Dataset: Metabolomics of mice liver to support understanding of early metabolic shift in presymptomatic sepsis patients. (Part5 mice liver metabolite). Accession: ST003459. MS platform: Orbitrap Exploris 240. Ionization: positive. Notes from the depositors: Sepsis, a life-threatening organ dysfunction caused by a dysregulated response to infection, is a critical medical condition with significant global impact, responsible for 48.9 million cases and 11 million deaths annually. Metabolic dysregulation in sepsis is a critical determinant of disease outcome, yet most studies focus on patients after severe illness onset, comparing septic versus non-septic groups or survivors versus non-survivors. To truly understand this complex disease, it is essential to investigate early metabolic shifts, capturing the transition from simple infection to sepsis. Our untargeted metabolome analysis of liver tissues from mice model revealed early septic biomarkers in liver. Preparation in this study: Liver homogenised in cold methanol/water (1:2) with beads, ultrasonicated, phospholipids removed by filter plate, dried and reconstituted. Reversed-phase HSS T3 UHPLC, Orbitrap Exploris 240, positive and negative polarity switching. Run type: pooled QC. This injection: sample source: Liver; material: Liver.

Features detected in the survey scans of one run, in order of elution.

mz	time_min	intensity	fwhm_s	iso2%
747.423	7.03	3.9e5	3	-
762.413	7.03	3.9e5	2	-
442.255	7.03	3.5e5	3	-
641.335	7.03	3.5e5	3	-
747.621	7.03	2.8e5	3	-
796.915	7.03	1.6e5	4	-
855.448	7.03	1.5e5	3	-
196.170	7.03	1.3e5	174	-
630.354	7.04	1.3e6	3	-
786.939	7.04	1.1e6	3	-
529.330	7.04	1.1e6	3	-
629.752	7.04	9.5e5	3	-
445.288	7.04	8.2e5	3	-
299.140	7.04	7.9e5	3	-
509.074	7.04	5.7e5	3	-
630.554	7.04	5.7e5	3	-
525.295	7.04	4.9e5	3	-
486.771	7.04	3.3e5	3	-
509.475	7.04	2.7e5	3	-
524.961	7.04	2.6e5	3	-
212.176	7.04	2.5e5	3	-
673.378	7.04	2.2e5	3	-
441.308	7.04	1.9e5	3	-
87.080	7.04	1.2e5	3	-
203.121	7.05	7.0e5	3	-
593.088	7.05	3.9e5	3	-
790.451	7.05	3.7e5	3	-
213.110	7.05	2.9e5	3	-
141.091	7.05	2.1e5	18	-
378.239	7.05	1.9e5	5	-
158.118	7.05	1.9e5	3	-
467.302	7.07	8.5e5	3	-
512.345	7.07	6.9e5	3	-
582.335	7.07	4.6e5	3	-
346.234	7.07	4.3e5	3	-
697.414	7.07	4.2e5	3	-
676.631	7.07	2.9e5	3	-
868.456	7.07	1.9e5	5	-
128.107	7.07	1.2e5	3	-
398.208	7.08	8.3e5	4	-
449.276	7.08	5.2e5	4	-
676.881	7.08	4.5e5	3	-
672.197	7.08	3.9e5	3	-
325.222	7.08	3.2e5	5	-
163.977	7.08	2.4e5	145	-
840.244	7.09	1.2e6	3	-
770.335	7.09	1.1e6	3	-
489.315	7.09	8.9e5	4	-
839.994	7.09	8.3e5	3	-
672.400	7.09	8.1e5	3	-
672.598	7.09	7.7e5	3	-
706.392	7.09	6.9e5	4	-
506.830	7.09	6.6e5	3	-
672.798	7.09	5.6e5	3	-
845.965	7.09	5.2e5	5	-
846.266	7.09	5.1e5	3	-
706.475	7.09	4.9e5	3	-
847.267	7.09	4.7e5	3	-
769.335	7.09	4.3e5	5	-
836.217	7.09	4.1e5	3	-
768.973	7.09	4.0e5	3	-
827.982	7.09	3.2e5	3	-
654.730	7.09	3.2e5	3	-
548.827	7.09	3.1e5	3	-
770.972	7.09	3.1e5	3	-
828.233	7.09	3.1e5	3	-
836.467	7.09	2.8e5	2	-
723.396	7.09	2.4e5	6	-
841.457	7.09	2.2e5	3	-
856.456	7.09	2.1e5	5	-
471.258	7.09	2.0e5	3	-
858.458	7.09	1.9e5	5	-
664.331	7.09	1.9e5	3	-
165.091	7.09	1.8e5	6	-
100.076	7.09	1.6e5	6	-
174.128	7.09	1.5e5	5	-
125.096	7.09	1.4e5	8	-
633.232	7.10	1.3e6	3	-
616.388	7.10	1.1e6	3	-
611.250	7.10	9.9e5	3	-
770.426	7.10	8.5e5	3	-
770.517	7.10	8.5e5	4	-
770.609	7.10	7.7e5	4	-
870.266	7.10	6.8e5	3	-
846.066	7.10	6.4e5	4	-
847.568	7.10	6.2e5	3	-
870.066	7.10	6.2e5	3	-
706.308	7.10	6.2e5	3	-
769.243	7.10	5.9e5	3	-
769.429	7.10	5.8e5	3	-
870.468	7.10	5.6e5	4	-
706.225	7.10	5.5e5	3	-
769.061	7.10	5.3e5	3	-
770.791	7.10	4.7e5	3	-
823.937	7.10	4.7e5	3	-
769.151	7.10	4.4e5	3	-
86.096	7.10	4.0e5	5	-
846.167	7.10	4.0e5	4	-
845.864	7.10	3.9e5	3	-
684.381	7.10	3.2e5	3	-
823.687	7.10	3.2e5	3	-
769.516	7.10	3.1e5	3	-
621.060	7.10	3.0e5	3	-
771.153	7.10	3.0e5	3	-
756.419	7.10	2.8e5	3	-
706.641	7.10	2.7e5	3	-
846.467	7.10	2.6e5	11	-
823.434	7.10	2.4e5	5	-
834.444	7.10	2.1e5	7	-
828.436	7.10	2.0e5	5	-
772.786	7.10	1.9e5	5	-
813.437	7.10	1.9e5	6	-
768.880	7.10	1.5e5	3	-
473.280	7.11	1.2e6	3	-
511.328	7.11	9.1e5	3	-
770.243	7.11	6.0e5	3	-
88.022	7.11	5.8e5	3	-
770.701	7.11	5.3e5	5	-
770.883	7.11	4.5e5	3	-
285.131	7.11	3.9e5	3	-
709.433	7.11	2.7e5	3	-
227.128	7.11	2.6e5	3	-
838.444	7.11	2.5e5	3	-
719.051	7.11	2.2e5	7	-
490.267	7.11	1.9e5	5	-
181.122	7.11	1.3e5	5	-
143.107	7.11	1.3e5	5	-
753.411	7.12	1.3e6	3	-
758.108	7.12	1.1e6	3	-
566.299	7.12	1.0e6	3	-
719.929	7.12	8.2e5	3	-
698.908	7.12	5.9e5	3	-
729.599	7.12	5.8e5	3	-
146.118	7.12	5.1e5	7	-
306.155	7.12	2.6e5	5	-
764.403	7.12	2.4e5	7	-
856.063	7.12	1.4e5	5	-
861.310	7.13	1.2e6	3	-
860.910	7.13	1.0e6	3	-
717.427	7.13	9.8e5	3	-
720.097	7.13	9.7e5	3	-
821.457	7.13	9.0e5	3	-
758.275	7.13	8.9e5	4	-
615.367	7.13	8.0e5	3	-
861.511	7.13	7.9e5	3	-
533.341	7.13	7.4e5	3	-
615.224	7.13	7.3e5	3	-
615.511	7.13	6.0e5	3	-
860.710	7.13	5.1e5	3	-
909.928	7.13	5.1e5	3	-
909.727	7.13	4.8e5	3	-
797.124	7.13	4.8e5	3	-
909.529	7.13	4.6e5	3	-
720.431	7.13	4.3e5	3	-
729.766	7.13	4.1e5	3	-
650.094	7.13	3.0e5	3	-
111.092	7.13	1.6e5	78	-
116.986	7.13	1.5e5	72	-
264.873	7.13	1.3e5	11	-
219.138	7.14	8.0e5	3	-
821.709	7.14	7.5e5	3	-
229.143	7.14	5.0e5	4	-
871.903	7.14	4.5e5	3	-
335.134	7.14	4.2e5	3	-
301.162	7.14	4.2e5	3	-
797.457	7.14	3.1e5	3	-
757.942	7.14	2.9e5	3	-
87.080	7.14	1.7e5	8	-
675.467	7.15	1.3e6	3	-
555.355	7.15	9.3e5	3	-
229.227	7.15	8.4e5	3	-
750.854	7.15	8.3e5	3	-
688.370	7.15	5.1e5	3	-
752.409	7.15	3.1e5	3	-
764.523	7.15	3.1e5	3	-
860.461	7.15	2.6e5	3	-
807.452	7.15	2.6e5	3	-
864.312	7.15	2.5e5	3	-
835.446	7.15	1.7e5	3	-
809.946	7.15	1.7e5	4	-
675.667	7.16	1.2e6	3	-
675.566	7.16	1.0e6	4	-
764.856	7.16	9.7e5	3	-
716.720	7.16	9.1e5	3	-
750.739	7.16	8.6e5	4	-
675.266	7.16	7.0e5	4	-
764.744	7.16	6.8e5	3	-
844.081	7.16	6.5e5	3	-
844.205	7.16	6.3e5	3	-
577.367	7.16	6.2e5	3	-
750.183	7.16	6.2e5	4	-
764.632	7.16	5.8e5	3	-
688.572	7.16	5.7e5	3	-
844.331	7.16	5.6e5	3	-
843.957	7.16	5.1e5	3	-
688.270	7.16	4.7e5	3	-
790.177	7.16	4.5e5	3	-
688.471	7.16	4.4e5	3	-
107.085	7.16	3.6e5	7	-
675.968	7.16	3.5e5	3	-
897.001	7.16	3.2e5	3	-
614.152	7.16	3.1e5	3	-
169.122	7.16	3.0e5	11	-
698.144	7.16	2.8e5	3	-
688.888	7.18	6.3e5	3	-
716.609	7.18	6.3e5	3	-
702.381	7.18	5.7e5	3	-
378.239	7.18	5.5e5	3	-
227.175	7.18	5.4e5	3	-
806.187	7.18	5.2e5	3	-
699.781	7.18	5.0e5	3	-
777.309	7.18	4.3e5	3	-
151.112	7.18	4.3e5	5	-
717.056	7.18	3.9e5	3	-
765.078	7.18	3.9e5	4	-
88.076	7.18	3.9e5	347	-
321.131	7.18	3.8e5	3	-
865.810	7.18	3.7e5	4	-
702.603	7.18	3.1e5	3	-
223.130	7.18	2.9e5	4	-
163.075	7.18	2.7e5	3	-
164.984	7.18	1.7e5	27	-
81.070	7.18	1.7e5	5	-
88.968	7.18	1.7e5	64	-
149.023	7.18	1.6e5	5	-
696.390	7.19	1.2e6	3	-
959.952	7.19	1.1e6	3	-
811.467	7.19	1.0e6	3	-
685.969	7.19	9.7e5	3	-
716.832	7.19	8.8e5	3	-
685.253	7.19	8.3e5	3	-
811.299	7.19	8.1e5	3	-
756.750	7.19	7.9e5	3	-
958.950	7.19	7.1e5	3	-
732.951	7.19	6.8e5	3	-
811.801	7.19	6.0e5	3	-
777.422	7.19	5.8e5	3	-
599.381	7.19	5.5e5	3	-
806.314	7.19	5.4e5	4	-
824.694	7.19	5.1e5	3	-
695.830	7.19	4.8e5	3	-
659.856	7.19	4.8e5	3	-
686.112	7.19	4.4e5	3	-
782.786	7.19	4.2e5	3	-
717.166	7.19	3.7e5	3	-
659.756	7.19	2.8e5	3	-
699.679	7.19	2.8e5	3	-
732.838	7.19	2.6e5	3	-
697.895	7.19	2.4e5	4	-
196.170	7.19	1.3e5	3	-
672.784	7.20	1.2e6	3	-
672.182	7.20	1.1e6	3	-
839.980	7.20	1.0e6	5	-
733.173	7.20	6.9e5	3	-
672.985	7.20	6.5e5	3	-
698.413	7.20	6.3e5	3	-
560.654	7.20	5.8e5	3	-
560.487	7.20	5.6e5	3	-
789.986	7.20	5.5e5	3	-
733.062	7.20	5.4e5	3	-
843.220	7.20	5.4e5	3	-
806.436	7.20	5.3e5	5	-
742.427	7.20	4.9e5	3	-
711.088	7.20	4.8e5	3	-
806.562	7.20	4.7e5	4	-
621.393	7.20	4.7e5	3	-
695.689	7.20	4.4e5	4	-
344.255	7.20	4.3e5	3	-
808.449	7.20	4.2e5	4	-
711.187	7.20	4.2e5	3	-
790.096	7.20	4.0e5	5	-
921.645	7.20	3.7e5	3	-
801.966	7.20	3.5e5	3	-
710.987	7.20	3.5e5	3	-
314.850	7.20	1.5e5	14	-
686.791	7.21	9.3e5	3	-
858.236	7.21	8.7e5	3	-
686.590	7.21	8.3e5	3	-
686.992	7.21	6.4e5	3	-
588.830	7.21	5.6e5	3	-
857.735	7.21	4.7e5	3	-
629.031	7.21	4.6e5	3	-
789.873	7.21	3.5e5	3	-
853.455	7.21	1.9e5	4	-
857.987	7.22	7.4e5	4	-
273.167	7.22	4.0e5	5	-
809.111	7.22	3.6e5	4	-
749.425	7.22	2.9e5	3	-
560.320	7.22	2.6e5	3	-
117.091	7.22	2.2e5	5	-
90.977	7.22	2.0e5	21	-
673.369	7.23	6.0e5	3	-
817.468	7.23	5.3e5	3	-
808.946	7.23	4.4e5	4	-
830.049	7.23	3.6e5	3	-
825.713	7.23	3.3e5	3	-
970.931	7.23	3.0e5	3	-
211.133	7.23	2.7e5	7	-
825.462	7.23	2.6e5	3	-
812.460	7.23	2.4e5	4	-
207.099	7.23	2.1e5	3	-
207.159	7.23	2.0e5	5	-
197.117	7.23	1.8e5	3	-
327.170	7.24	1.4e6	3	-
709.697	7.24	1.3e6	3	-
710.126	7.24	1.2e6	3	-
199.094	7.24	1.1e6	3	-
177.112	7.24	1.1e6	3	-
155.047	7.24	1.1e6	3	-
103.039	7.24	1.1e6	3	-
710.270	7.24	9.1e5	4	-
828.646	7.24	7.7e5	3	-
709.554	7.24	6.5e5	3	-
839.647	7.24	6.4e5	3	-
827.644	7.24	5.9e5	3	-
839.816	7.24	5.4e5	3	-
840.322	7.24	4.9e5	2	-
842.153	7.24	4.7e5	3	-
818.475	7.24	4.7e5	3	-
167.107	7.24	4.3e5	8	-
719.987	7.24	4.1e5	4	-
870.991	7.24	4.0e5	3	-
649.361	7.24	3.8e5	5	-
101.060	7.24	3.6e5	7	-
836.967	7.24	3.0e5	3	-
720.276	7.24	2.6e5	3	-
830.147	7.25	1.3e6	3	-
711.985	7.25	1.2e6	3	-
638.876	7.25	7.3e5	3	-
741.840	7.25	4.9e5	3	-
746.854	7.25	4.5e5	3	-
741.697	7.25	4.1e5	3	-
818.305	7.25	3.6e5	2	-
925.521	7.25	2.4e5	3	-
104.963	7.25	2.0e5	155	-
236.907	7.25	1.6e5	5	-
181.122	7.25	1.6e5	3	-
711.842	7.26	1.1e6	3	-
488.158	7.26	8.7e5	4	-
689.594	7.26	8.5e5	3	-
711.699	7.26	8.2e5	3	-
712.128	7.26	8.0e5	3	-
689.394	7.26	8.0e5	4	-
861.489	7.26	6.9e5	5	-
712.272	7.26	6.5e5	3	-
689.795	7.26	4.8e5	3	-
392.255	7.26	4.7e5	3	-
861.239	7.26	3.9e5	3	-
689.193	7.26	3.6e5	3	-
264.873	7.26	1.3e5	5	-
88.022	7.28	9.6e5	3	-
179.107	7.28	8.5e5	3	-
861.741	7.28	7.0e5	3	-
151.112	7.28	6.9e5	3	-
163.060	7.28	6.8e5	3	-
181.071	7.28	6.6e5	3	-
189.037	7.28	4.4e5	3	-
223.130	7.28	4.3e5	3	-
265.035	7.29	8.2e5	3	-
684.942	7.29	7.5e5	3	-
203.128	7.29	7.1e5	3	-
189.112	7.29	6.3e5	3	-
171.102	7.29	6.2e5	3	-
685.229	7.29	5.3e5	3	-
202.144	7.29	4.5e5	3	-
684.800	7.29	3.6e5	3	-
183.102	7.29	3.6e5	5	-
123.117	7.29	3.3e5	5	-
93.070	7.29	3.2e5	3	-
685.086	7.30	4.7e5	4	-
798.932	7.30	4.4e5	3	-
792.955	7.30	3.1e5	3	-
794.777	7.31	3.3e5	3	-
171.138	7.31	3.3e5	40	-
101.096	7.32	1.3e6	3	-
155.107	7.32	8.7e5	5	-
185.115	7.32	6.4e5	3	-
781.127	7.33	1.2e6	3	-
195.099	7.33	5.0e5	3	-
173.117	7.33	3.9e5	3	-
109.101	7.33	3.6e5	13	-
843.976	7.35	6.6e5	5	-
827.447	7.35	4.8e5	3	-
839.315	7.36	5.8e5	6	-
783.631	7.37	8.4e5	4	-
734.530	7.37	5.4e5	4	-
783.700	7.37	4.4e5	3	-
89.071	7.39	1.2e6	3	-
839.466	7.39	9.8e5	4	-
788.935	7.40	1.0e6	3	-
183.138	7.40	1.0e6	3	-
95.085	7.40	1.0e6	3	-
222.146	7.40	9.6e5	3	-
885.343	7.41	1.3e6	3	-
225.043	7.41	1.3e6	3	-
688.712	7.41	6.7e5	3	-
796.527	7.42	8.0e5	3	-
767.102	7.43	8.1e5	3	-
919.787	7.43	7.4e5	3	-
964.419	7.46	1.1e6	5	-
